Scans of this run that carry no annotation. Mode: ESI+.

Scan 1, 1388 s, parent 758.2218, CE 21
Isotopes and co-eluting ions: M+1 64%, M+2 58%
758.2217;100.0%
535.6999;2.8%
503.1071;9.1%
429.0890;12.9%
415.0365;8.9%
412.4911;2.7%
371.4107;3.0%
359.0284;15.0%
355.0698;11.6%
344.9757;4.3%
341.0172;4.8%
299.0615;36.1%
281.0510;8.4%
239.0956;8.1%
225.0426;6.4%
221.0849;7.9%
221.0569;2.7%
184.0734;6.0%
180.0181;3.0%
167.0549;3.9%
149.0448;4.6%
117.1399;3.0%
108.0705;2.9%

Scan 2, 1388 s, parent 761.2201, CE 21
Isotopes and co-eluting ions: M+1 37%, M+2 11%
761.2210;100.0%
600.7775;6.9%
525.1326;6.5%
520.3307;6.5%
501.1890;7.0%
339.2029;7.5%
300.0637;8.8%
253.2914;6.2%
193.9617;6.9%
184.0734;94.8%
128.0821;6.8%

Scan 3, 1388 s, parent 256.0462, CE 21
256.0459;100.0%
241.7386;6.3%
194.0094;72.0%
157.0795;8.1%
104.0202;6.4%
103.1311;6.3%
73.8789;5.4%
63.0540;6.0%
57.0106;6.8%

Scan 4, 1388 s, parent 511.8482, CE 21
407.9815;90.0%
405.2104;100.0%
126.1000;89.0%
105.8872;89.3%
103.0045;91.5%

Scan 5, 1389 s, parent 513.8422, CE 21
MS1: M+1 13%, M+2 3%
203.0856;100.0%
193.7971;18.8%
89.9123;17.0%
74.9139;14.7%

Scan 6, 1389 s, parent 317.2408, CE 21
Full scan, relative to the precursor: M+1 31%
232.1773;31.7%
140.9472;36.2%
102.1279;100.0%
91.1290;29.5%
70.9191;28.8%

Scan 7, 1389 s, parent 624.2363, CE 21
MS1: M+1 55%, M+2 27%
624.2334;100.0%
326.1672;45.3%
295.7188;41.8%
295.1035;72.8%
239.0948;65.9%
221.0837;70.3%
202.0902;85.6%

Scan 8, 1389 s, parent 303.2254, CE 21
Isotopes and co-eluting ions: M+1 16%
203.0855;100.0%
102.1278;51.8%
60.0396;12.6%

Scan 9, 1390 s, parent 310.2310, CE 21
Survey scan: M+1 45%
310.2320;100.0%
242.7446;14.4%
207.1858;65.6%
202.0776;71.4%
139.0583;16.2%
125.1074;34.9%
112.9998;15.8%
62.9375;15.8%

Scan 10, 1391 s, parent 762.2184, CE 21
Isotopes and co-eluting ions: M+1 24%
762.2184;100.0%
623.3527;14.4%
275.8309;15.6%
202.0777;95.0%
184.0731;42.4%
151.1282;14.5%

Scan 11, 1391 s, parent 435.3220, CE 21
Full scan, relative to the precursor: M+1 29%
393.4285;17.4%
351.9468;17.4%
286.0321;16.4%
203.0845;27.2%
202.0779;100.0%
149.0290;16.2%

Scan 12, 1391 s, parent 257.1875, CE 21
257.1880;100.0%
220.0702;7.3%
202.0776;44.0%
175.0019;8.8%
123.8541;7.1%

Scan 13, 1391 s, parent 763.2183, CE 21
763.2135;26.6%
374.9964;17.7%
342.8023;17.1%
292.9055;17.7%
202.0778;100.0%
158.9301;17.7%
150.8321;18.3%
124.1010;17.0%
107.9670;16.4%

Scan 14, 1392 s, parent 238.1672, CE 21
238.1669;100.0%
202.0780;25.4%
132.0885;26.0%
131.0855;12.8%
120.0771;6.0%
108.8917;5.4%
86.0036;5.2%
77.0667;5.5%
60.9894;5.7%

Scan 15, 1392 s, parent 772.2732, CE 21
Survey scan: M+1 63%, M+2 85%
772.2719;57.8%
626.1653;19.8%
251.9041;21.5%
202.0775;100.0%

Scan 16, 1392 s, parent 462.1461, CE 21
359.1962;14.3%
250.4828;16.0%
203.0845;16.1%
202.0775;100.0%
136.4577;14.0%
136.1922;14.6%
135.4518;17.6%
69.5988;14.2%
64.3546;16.1%
61.2252;16.1%

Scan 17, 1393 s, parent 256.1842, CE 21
256.1841;100.0%
203.0855;7.8%
194.0092;14.3%
88.0757;2.2%

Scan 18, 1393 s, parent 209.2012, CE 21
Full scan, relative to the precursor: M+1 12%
209.2012;100.0%
149.0225;1.9%
106.0028;1.4%
73.9745;1.6%

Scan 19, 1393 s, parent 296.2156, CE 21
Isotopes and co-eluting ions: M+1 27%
296.2153;100.0%
231.8200;4.4%
222.8736;5.1%
207.1855;47.2%
137.9068;4.2%
125.1071;22.5%
112.0525;4.1%
109.0699;4.4%
103.0910;4.3%
90.9767;17.8%
85.9160;4.2%

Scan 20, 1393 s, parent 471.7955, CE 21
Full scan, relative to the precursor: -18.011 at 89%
437.3913;16.7%
374.7306;19.0%
371.7132;18.0%
283.9033;17.1%
241.7303;15.6%
203.0852;100.0%
122.1277;15.9%
115.9421;21.5%

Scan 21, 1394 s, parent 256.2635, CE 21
256.2635;100.0%
238.2538;1.0%
230.8321;0.8%
220.0798;0.8%
194.0093;9.8%

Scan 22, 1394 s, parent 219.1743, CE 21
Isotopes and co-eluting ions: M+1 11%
219.1866;13.2%
219.1745;100.0%
219.1378;25.7%
219.1147;6.4%
219.1015;7.5%

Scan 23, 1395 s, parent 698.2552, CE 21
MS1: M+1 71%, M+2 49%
698.2524;100.0%
369.1205;19.3%
344.8890;18.6%
295.1035;34.8%
239.0952;29.5%
225.0419;27.5%
221.0847;78.8%

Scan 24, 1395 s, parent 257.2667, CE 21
257.2669;100.0%
226.0827;5.2%
139.1114;6.4%
96.0862;6.6%
84.0523;5.8%
82.9828;5.5%

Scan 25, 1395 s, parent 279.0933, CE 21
279.0934;72.1%
251.0707;13.8%
185.7884;9.2%
167.0336;31.7%
152.1298;9.5%
149.0232;100.0%

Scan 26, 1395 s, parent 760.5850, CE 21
760.5823;100.0%
505.1042;33.6%
496.2467;15.4%
417.0347;27.5%
416.0367;19.9%
415.0354;16.8%
410.9126;16.2%
363.1925;16.4%
361.0275;41.2%
359.0294;25.4%
356.0720;18.3%
355.0696;33.1%
301.0596;23.6%
300.0622;31.6%
299.0624;62.2%
283.0493;28.4%
281.0504;36.9%
234.9562;14.9%
225.0426;18.8%
184.0734;58.9%
149.0452;33.7%
86.0189;17.3%

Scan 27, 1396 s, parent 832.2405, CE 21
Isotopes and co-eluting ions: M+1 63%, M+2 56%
832.2411;100.0%
585.8922;6.1%
513.2977;6.0%
415.0354;11.0%
359.0279;11.6%
355.0696;53.4%
299.0616;15.2%
285.0107;6.6%
281.0515;11.5%
239.0949;10.0%
225.0436;5.0%
221.0852;9.2%
149.0449;8.2%

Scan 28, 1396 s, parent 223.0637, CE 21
223.0635;100.0%
162.8617;18.1%
149.0240;20.3%

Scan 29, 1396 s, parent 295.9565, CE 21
286.7396;10.5%
235.9926;9.2%
207.1855;100.0%
191.8147;9.2%
125.1072;39.4%
90.9767;21.3%
74.9443;9.6%

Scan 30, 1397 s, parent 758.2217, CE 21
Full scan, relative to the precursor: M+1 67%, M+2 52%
758.2213;100.0%
756.0391;2.2%
503.1046;12.4%
429.0880;13.6%
415.0370;12.9%
359.0282;17.8%
355.0705;12.7%
344.9778;3.1%
341.0184;8.5%
338.3471;2.3%
299.0617;33.3%
281.0513;8.0%
239.0950;6.8%
225.0435;4.3%
221.0846;7.4%
184.0737;3.2%
167.0554;5.4%
155.0240;2.1%
149.0448;7.2%

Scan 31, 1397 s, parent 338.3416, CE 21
338.3416;100.0%
281.7417;9.3%
219.9781;10.9%
212.8383;9.4%
198.0650;9.0%
136.0253;8.3%
73.0345;8.0%

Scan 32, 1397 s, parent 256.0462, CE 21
256.0458;100.0%
203.0859;37.2%
194.0094;52.0%
98.0529;4.9%
83.9209;4.5%

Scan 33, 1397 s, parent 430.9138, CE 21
208.9533;23.7%
203.0854;100.0%
177.7882;18.0%
158.9637;71.8%
129.1026;14.8%
98.9844;42.4%
93.9717;14.1%

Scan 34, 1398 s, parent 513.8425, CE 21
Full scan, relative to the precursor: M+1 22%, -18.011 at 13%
245.1373;88.0%
79.9330;99.9%
68.9644;100.0%
62.0361;89.4%

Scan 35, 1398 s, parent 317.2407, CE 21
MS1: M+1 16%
203.0852;100.0%
173.8056;16.8%
117.1041;14.2%
102.1277;51.1%
81.9330;17.0%
72.0951;13.8%

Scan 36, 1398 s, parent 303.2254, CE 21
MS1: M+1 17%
188.9138;37.6%
113.0561;36.1%
102.1276;100.0%
82.1025;39.6%

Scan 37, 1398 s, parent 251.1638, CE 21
251.1635;100.0%
243.8155;14.9%
223.0754;29.5%
106.0367;13.8%
86.9645;14.6%
62.0845;14.7%
53.9665;16.0%

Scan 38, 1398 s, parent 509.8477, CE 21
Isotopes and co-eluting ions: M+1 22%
498.3824;94.9%
404.9367;100.0%
220.1568;92.0%
182.0259;94.5%
113.9446;99.9%
111.0242;91.0%
89.0072;86.8%

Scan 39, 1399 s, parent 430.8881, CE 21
430.8865;40.1%
158.9641;100.0%
98.9842;70.2%
66.0508;32.1%

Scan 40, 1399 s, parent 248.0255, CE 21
248.0253;100.0%
227.1490;11.0%
221.9106;10.8%
199.0235;11.4%
53.0342;12.9%

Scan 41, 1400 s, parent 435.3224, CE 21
272.1236;63.9%
264.1531;60.3%
202.0897;100.0%
191.0000;66.9%
144.9038;60.9%

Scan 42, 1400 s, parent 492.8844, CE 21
354.7752;9.3%
232.7574;10.9%
203.0862;45.8%
158.9642;16.1%
103.9647;9.0%
102.1277;100.0%
68.9052;9.1%

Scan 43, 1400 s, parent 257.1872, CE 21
257.1876;100.0%
206.9939;8.1%
187.8365;9.5%
168.7886;9.4%
70.9772;8.5%
58.0850;8.3%

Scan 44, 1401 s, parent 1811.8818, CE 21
1620.1400;100.0%
1368.1061;84.3%
735.5268;78.2%
668.3917;68.6%
525.9803;84.7%
342.9414;80.3%
310.9799;81.1%
297.6087;81.7%
271.0870;80.5%
184.5962;80.3%
172.3793;71.2%

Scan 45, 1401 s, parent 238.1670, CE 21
238.1669;100.0%
203.8670;7.3%
203.0611;6.5%
198.1322;7.0%
167.8222;6.1%
132.0889;19.8%
131.0855;18.0%

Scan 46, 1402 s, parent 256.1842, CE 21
256.1842;100.0%
203.0858;6.0%
194.0092;12.9%
188.1443;1.3%
90.8835;1.2%
57.0697;1.2%

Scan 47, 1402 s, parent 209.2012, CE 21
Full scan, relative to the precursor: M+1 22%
209.2012;100.0%
149.0237;2.1%
127.8954;1.8%
99.9854;1.5%
97.9545;1.5%
86.0287;1.6%
64.9092;1.7%
64.0304;1.5%

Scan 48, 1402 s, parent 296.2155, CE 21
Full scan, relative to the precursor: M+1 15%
296.2156;100.0%
207.1851;43.4%
159.8163;4.4%
154.1855;4.3%
125.1071;20.5%
112.9941;4.3%
90.9767;17.0%
70.9327;4.1%
54.9417;4.5%
53.9707;4.6%

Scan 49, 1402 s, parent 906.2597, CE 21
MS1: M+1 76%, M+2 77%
906.2610;100.0%
738.1072;15.9%
625.1422;14.7%
618.9084;17.4%
429.0881;18.9%
359.0273;20.8%
355.0716;34.8%
341.0182;15.9%
292.6768;15.1%
243.1924;15.3%
148.0085;15.9%
142.9880;15.5%

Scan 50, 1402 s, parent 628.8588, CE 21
571.2018;60.0%
444.1053;58.1%
430.1841;58.3%
428.8086;56.2%
350.2281;60.6%
202.0897;100.0%
173.2010;61.3%
120.0282;61.8%

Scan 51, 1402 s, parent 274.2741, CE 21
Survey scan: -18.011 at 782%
274.2748;100.0%
71.9075;16.3%
67.9279;18.1%

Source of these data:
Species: Homo sapiens; human cytomegalovirus
Mass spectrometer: Thermo Orbitrap Exploris 240
Dose: 100 ug/mL
Treatment: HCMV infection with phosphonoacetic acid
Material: cultured primary fibroblast cells
Method: positive mode, reversed phase C18
Strain: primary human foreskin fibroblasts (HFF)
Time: 72 hours post infection
Study: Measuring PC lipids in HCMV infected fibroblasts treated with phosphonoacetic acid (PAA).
